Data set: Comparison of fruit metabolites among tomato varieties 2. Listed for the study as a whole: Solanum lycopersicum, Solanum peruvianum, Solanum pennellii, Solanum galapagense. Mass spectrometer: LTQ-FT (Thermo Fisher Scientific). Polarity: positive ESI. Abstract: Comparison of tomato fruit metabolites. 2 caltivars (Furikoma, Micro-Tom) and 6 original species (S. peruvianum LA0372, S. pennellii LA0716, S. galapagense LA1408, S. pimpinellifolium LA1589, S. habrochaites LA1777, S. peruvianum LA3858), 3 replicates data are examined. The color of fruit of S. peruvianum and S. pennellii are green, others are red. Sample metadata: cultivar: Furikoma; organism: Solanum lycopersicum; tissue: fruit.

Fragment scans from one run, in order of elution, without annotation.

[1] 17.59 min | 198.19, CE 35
69.07=46 72.06=29 81.17=39 83.06=100 93.16=31 95.18=43 97.15=77 100.14=36 107.18=48 111.18=43 114.14=27 121.18=48 128.21=20 180.33=26

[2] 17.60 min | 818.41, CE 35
472.22=7 571.23=4 642.26=5 665.91=13 680.05=52 687.64=8 722.62=11 736.50=54 744.18=11 745.01=8 777.96=53 786.59=100 801.01=16 808.33=5

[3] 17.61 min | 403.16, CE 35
163.10=30 199.21=42 242.00=95 263.66=100 283.33=93 322.22=23 343.01=23 353.10=59 357.25=55 385.51=51

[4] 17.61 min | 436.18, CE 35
163.02=8 203.16=3 221.16=7 223.03=4 238.94=10 240.00=4 240.96=16 251.05=4 258.98=24 269.07=10 286.62=3 294.41=16 295.14=100 312.06=3

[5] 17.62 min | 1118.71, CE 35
696.34=18 1100.43=100

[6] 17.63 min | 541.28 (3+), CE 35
491.33=13 497.68=3 509.69=8 525.73=6 680.07=4 736.53=100 737.44=3

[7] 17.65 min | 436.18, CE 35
145.14=3 162.98=4 221.12=5 222.91=4 239.07=9 240.31=6 241.01=6 251.09=3 257.01=4 258.89=20 269.03=6 286.91=3 294.95=100 403.92=2

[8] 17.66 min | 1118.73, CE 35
432.45=100 666.31=48

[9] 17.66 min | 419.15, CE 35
241.10=15 283.81=16 367.96=12 373.97=26 378.67=14 382.12=30 389.06=13 396.12=100 397.23=16 401.16=15 403.72=40 407.14=28 408.11=50 410.98=34

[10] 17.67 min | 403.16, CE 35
145.92=32 165.29=20 220.55=24 239.04=100 259.04=24 284.72=54 294.99=17 312.93=24 340.55=21 358.62=17 372.34=51 375.25=55 385.54=81 389.36=20

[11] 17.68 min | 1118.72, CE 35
569.38=23 648.95=28 908.48=63 959.46=44 1017.85=32 1052.49=100 1058.11=44 1074.94=19

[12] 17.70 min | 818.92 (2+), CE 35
665.98=29 679.73=57 680.50=42 736.26=65 736.99=65 744.66=25 777.83=60 778.52=39 786.38=100 787.15=94 801.14=31 1164.51=67 1165.50=29 1221.46=20

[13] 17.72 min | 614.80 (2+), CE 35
195.05=9 327.34=12 394.34=6 416.36=13 448.19=60 449.17=100 450.37=14 452.02=10 552.28=10 560.68=9 596.53=11 597.26=9 637.12=8 807.39=8

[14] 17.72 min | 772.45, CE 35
592.40=21 754.40=100

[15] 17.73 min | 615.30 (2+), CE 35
233.15=24 448.71=16 450.38=40 483.29=12 532.69=10 534.01=24 574.79=11 579.39=16 597.29=55 633.88=100 672.12=16 704.10=13 766.71=11 856.38=12

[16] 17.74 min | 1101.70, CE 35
340.22=6 485.37=16 486.34=14 647.34=15 648.27=29 665.20=62 666.21=100 892.36=14 893.34=9 971.47=6 989.57=6 1044.44=19 1084.06=5 1084.68=49

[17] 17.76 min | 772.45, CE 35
592.41=19 754.42=100

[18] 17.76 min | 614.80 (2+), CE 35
196.83=13 448.27=33 449.34=100 450.34=10 468.37=7 481.21=26 483.39=9 495.85=7 539.05=7 561.20=26 569.77=13 596.44=27 597.36=33 803.35=6

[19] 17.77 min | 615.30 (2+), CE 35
233.10=34 260.98=10 347.19=37 365.41=11 449.26=10 450.34=49 451.10=10 483.16=24 489.29=13 559.70=13 597.29=100 598.16=26 633.55=32 739.70=13

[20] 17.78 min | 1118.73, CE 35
485.27=100 841.69=72 924.49=13 1027.84=25 1082.10=20

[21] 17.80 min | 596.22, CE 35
211.09=13 228.99=12 247.22=16 265.01=100 295.07=85 383.27=16 390.60=15 426.88=58 434.32=31 435.14=51 548.71=22 564.90=21 578.11=25 579.59=18

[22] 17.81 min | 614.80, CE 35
233.09=79 347.22=63 363.12=23 365.21=13 383.24=21 434.05=39 438.32=13 448.27=34 449.31=55 466.29=14 483.24=44 579.29=23 597.12=100 598.25=49

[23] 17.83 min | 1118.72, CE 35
779.38=17 845.65=40 924.71=100

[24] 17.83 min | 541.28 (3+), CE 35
491.27=14 497.66=2 509.67=10 525.76=6 582.91=2 680.08=4 736.54=100

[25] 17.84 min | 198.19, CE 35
69.14=42 79.13=24 81.14=58 83.14=100 93.06=39 95.15=40 96.99=92 100.17=32 107.18=64 111.16=35 114.20=36 121.04=46 128.20=37 180.21=21

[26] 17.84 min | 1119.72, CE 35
466.35=46 750.28=100 1088.00=68

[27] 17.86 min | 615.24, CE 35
233.11=31 269.20=8 320.22=5 347.11=33 363.20=11 365.21=6 383.15=4 434.12=14 438.20=5 466.20=4 483.22=20 579.14=4 597.19=100 598.19=28

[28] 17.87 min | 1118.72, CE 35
452.90=19 682.76=23 762.44=21 909.48=44 924.07=10 950.67=89 1086.20=100 1099.99=18

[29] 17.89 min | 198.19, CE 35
69.05=46 81.19=52 83.07=93 93.14=35 95.21=50 97.09=100 100.18=34 107.20=47 111.16=34 114.07=31 121.12=49 128.25=26 135.15=22 180.22=24

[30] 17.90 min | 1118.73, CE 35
762.18=100 924.22=42 1086.41=38

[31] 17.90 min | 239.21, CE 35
133.17=75 169.29=28 183.11=27 193.16=44 195.87=37 198.10=98 203.38=60 208.59=37 211.09=48 217.99=83 221.29=100 223.12=38 226.55=37 227.44=49

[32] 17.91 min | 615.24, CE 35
233.11=42 320.36=7 347.14=28 363.12=13 383.18=8 391.04=7 415.62=7 434.14=19 438.13=11 471.09=8 483.20=25 579.07=9 597.21=100 598.23=28

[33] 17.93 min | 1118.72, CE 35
665.06=100 776.48=41 1073.21=28 1086.70=19

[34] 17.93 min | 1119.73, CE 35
649.23=21 1087.12=100

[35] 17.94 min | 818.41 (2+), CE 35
665.86=14 680.11=53 736.34=42 736.99=16 744.40=15 777.79=30 778.43=18 786.59=100 801.41=12 994.50=11 1065.41=13 1164.48=39 1165.58=19 1221.53=18

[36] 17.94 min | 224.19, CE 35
124.35=7 136.05=6 168.07=17 179.18=5 183.09=13 187.18=9 188.12=6 189.09=7 190.15=10 193.20=16 196.99=18 206.16=13 207.18=100 208.32=5

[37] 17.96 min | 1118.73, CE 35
612.66=58 752.02=100

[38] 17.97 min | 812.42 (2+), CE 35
667.20=10 680.55=28 681.31=32 681.95=7 723.17=7 724.00=14 737.14=61 737.98=100 789.47=24 794.21=7 794.99=8 1165.55=11 1166.60=11 1167.59=15

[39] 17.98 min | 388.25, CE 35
371.15=100

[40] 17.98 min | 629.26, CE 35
247.20=18 269.17=10 317.15=24 320.05=8 361.18=22 363.07=14 383.12=10 448.06=8 471.19=7 483.13=24 567.15=13 585.09=95 611.16=100 612.13=30

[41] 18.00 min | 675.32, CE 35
300.00=4 316.12=2 429.00=31 528.03=100 562.26=4 657.17=5

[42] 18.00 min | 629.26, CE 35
203.21=8 247.12=14 269.14=11 317.23=22 361.18=26 363.20=11 383.08=11 404.05=10 448.23=11 483.23=26 567.14=15 585.13=100 611.11=87 612.19=26

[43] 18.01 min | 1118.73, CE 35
666.70=50 987.93=100 989.45=86

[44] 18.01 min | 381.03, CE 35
311.98=31 312.95=100

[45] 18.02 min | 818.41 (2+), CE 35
679.98=48 722.65=14 736.48=76 744.23=13 777.77=44 778.41=16 786.56=100 801.09=15 994.35=9 1065.32=13 1066.41=9 1164.48=39 1165.60=17 1221.50=18

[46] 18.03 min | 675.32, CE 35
282.02=3 300.10=5 429.11=31 528.09=100 562.25=4 657.14=4

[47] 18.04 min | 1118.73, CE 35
648.62=100 680.94=94 908.12=15 1024.22=56 1025.22=44 1038.38=27 1100.49=40

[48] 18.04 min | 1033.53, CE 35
904.48=100 968.97=72 1015.59=87

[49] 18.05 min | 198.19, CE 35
69.14=54 79.12=22 81.13=36 83.15=87 93.16=42 95.13=46 97.04=100 100.15=24 107.20=65 111.14=32 114.22=23 121.16=47 125.18=26 128.27=24

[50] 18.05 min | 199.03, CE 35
69.12=49 81.07=61 83.17=90 86.09=23 93.12=42 95.08=54 97.14=100 100.20=33 107.10=56 111.16=35 114.20=38 121.15=51 158.11=40 181.17=22

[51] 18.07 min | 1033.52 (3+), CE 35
646.11=100 1015.66=32

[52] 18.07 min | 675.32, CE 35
299.91=3 358.18=2 429.05=24 528.07=100 539.16=2 657.22=7

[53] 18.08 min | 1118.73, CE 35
795.47=98 909.21=78 954.40=100

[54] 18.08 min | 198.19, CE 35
69.05=40 79.14=21 81.04=43 83.09=100 93.06=38 95.20=51 97.07=82 100.08=23 107.15=45 111.17=41 114.21=28 121.14=51 125.20=21 128.28=26

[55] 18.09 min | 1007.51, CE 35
761.26=21 783.54=30 789.39=34 816.86=21 817.78=16 839.72=67 840.37=16 857.19=15 876.66=19 952.98=15 954.58=14 963.10=85 967.67=38 970.15=100

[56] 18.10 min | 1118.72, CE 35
648.22=86 825.54=100 1087.32=30

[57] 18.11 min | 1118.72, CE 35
791.47=24 1098.20=100

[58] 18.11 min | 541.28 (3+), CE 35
491.31=12 497.92=3 509.70=8 525.54=2 680.05=4 736.52=100 737.38=3

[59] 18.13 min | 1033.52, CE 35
679.36=60 974.69=100

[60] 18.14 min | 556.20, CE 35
232.91=4 250.27=3 261.07=100 262.11=6 269.13=3 278.03=5 279.06=10 296.20=30 375.11=5 420.03=9 437.11=5 521.16=25 538.07=30 539.03=32

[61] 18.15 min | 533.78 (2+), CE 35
372.13=34 412.24=74 414.85=46 444.19=31 452.30=39 466.79=49 487.14=35 498.24=100 515.15=40 516.14=40 524.68=41 628.97=31 701.77=58 801.44=31

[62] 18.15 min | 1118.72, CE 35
496.16=27 562.08=15 681.58=25 1100.40=100

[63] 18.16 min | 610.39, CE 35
195.10=13 236.16=7 365.26=5 366.21=14 368.25=5 369.19=7 397.23=37 398.26=100 436.22=8 437.28=13 448.25=40 449.22=93 578.25=40 592.27=10

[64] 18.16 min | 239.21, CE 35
130.99=19 133.06=100 151.26=16 168.10=8 177.38=22 193.23=22 197.04=19 203.04=29 207.02=12 208.27=8 210.97=17 218.70=9 221.01=54 230.16=15

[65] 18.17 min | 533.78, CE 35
405.29=45 412.16=70 413.47=73 417.44=45 418.78=40 455.37=39 466.37=98 468.19=44 487.04=58 508.88=84 510.98=78 515.30=46 516.30=100 525.28=64

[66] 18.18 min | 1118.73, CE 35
355.30=50 666.42=64 938.55=84 952.07=100 1048.96=39 1086.24=66 1101.07=43

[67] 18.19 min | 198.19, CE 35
69.07=46 72.15=24 81.12=49 83.13=95 93.13=41 95.11=42 97.14=100 100.12=24 107.11=65 111.07=44 114.09=47 121.19=56 128.23=29 163.20=28

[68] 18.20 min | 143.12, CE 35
71.18=6 87.09=3 97.09=16 100.19=2 101.98=98 107.25=5 115.18=2 120.09=8 122.50=18 125.03=100 131.32=2 134.08=5

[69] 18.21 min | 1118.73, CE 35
648.58=39 667.76=55 1100.29=100

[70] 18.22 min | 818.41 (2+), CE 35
665.97=19 679.97=59 722.59=15 736.48=72 744.32=13 777.96=48 786.58=100 801.63=13 994.39=9 1065.46=13 1164.53=40 1165.68=17 1221.60=10 1358.53=8

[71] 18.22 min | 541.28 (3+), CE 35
491.31=13 497.87=3 509.64=9 525.30=3 525.97=3 582.80=2 680.09=5 736.52=100

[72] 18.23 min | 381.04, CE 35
311.93=32 312.95=100

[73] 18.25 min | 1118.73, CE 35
398.18=60 998.07=100

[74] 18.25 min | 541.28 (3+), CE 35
491.37=14 497.96=4 509.70=9 525.72=5 679.83=3 736.51=100

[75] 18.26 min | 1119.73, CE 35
502.36=90 698.52=100 739.61=15 957.27=45 1059.71=71

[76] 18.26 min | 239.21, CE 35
86.58=30 89.19=32 133.02=99 154.86=39 156.89=33 177.25=33 194.87=53 201.28=57 203.05=55 204.18=60 205.05=35 211.20=26 215.27=37 221.15=100

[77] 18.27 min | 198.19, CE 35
69.12=60 72.08=24 81.04=39 83.14=94 93.17=35 95.15=55 97.06=100 100.18=29 107.09=56 111.16=36 114.10=32 121.18=44 128.23=30 180.23=28

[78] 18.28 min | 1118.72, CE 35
450.31=74 471.31=100 1005.43=91

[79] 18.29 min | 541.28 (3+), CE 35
491.37=13 497.98=4 509.68=7 525.65=7 679.74=3 680.44=2 736.53=100 737.45=2

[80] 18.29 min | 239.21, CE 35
118.99=23 133.17=78 147.28=22 151.21=23 177.25=29 181.49=22 193.08=34 198.17=55 204.03=46 211.05=66 212.02=20 217.21=26 221.11=100 222.48=35

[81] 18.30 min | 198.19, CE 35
69.10=44 79.08=23 81.16=45 83.10=86 86.14=22 93.12=41 95.20=44 97.12=100 99.97=35 107.19=64 110.94=42 114.17=25 121.22=42 128.18=31

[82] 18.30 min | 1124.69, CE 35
864.41=2 994.59=2 995.60=8 1038.63=4 1065.78=11 1066.63=100 1067.63=4 1096.66=4 1106.57=23

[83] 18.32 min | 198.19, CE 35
69.17=46 72.24=19 79.06=26 81.13=52 83.06=87 93.15=44 95.19=44 97.07=100 100.20=34 107.06=42 111.04=40 114.10=23 121.16=51 180.20=35

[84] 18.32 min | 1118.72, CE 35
498.99=42 664.40=100 918.56=17 987.13=53

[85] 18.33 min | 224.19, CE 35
160.21=8 166.20=9 178.05=25 179.28=9 182.86=87 190.03=9 193.13=10 195.15=8 196.13=15 196.91=19 200.97=11 206.26=27 207.22=100 208.19=9

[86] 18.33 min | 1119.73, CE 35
412.45=86 819.48=100

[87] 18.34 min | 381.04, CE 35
311.99=31 312.95=100

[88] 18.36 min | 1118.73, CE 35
486.51=33 629.78=44 924.59=94 977.40=100 994.44=85 1039.22=58 1048.56=30 1082.32=45

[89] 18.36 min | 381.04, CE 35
311.93=32 312.94=100

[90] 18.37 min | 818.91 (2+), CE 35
666.07=29 679.80=34 680.46=36 736.50=100 737.33=21 744.63=22 778.06=78 786.37=96 787.09=82 801.11=24 1065.39=23 1164.53=55 1165.49=30 1221.50=19

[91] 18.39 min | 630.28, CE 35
203.21=9 247.20=24 283.16=14 304.15=26 348.12=45 405.16=10 449.17=12 466.22=49 472.07=10 550.18=12 568.13=17 586.10=100 594.14=22 612.24=55
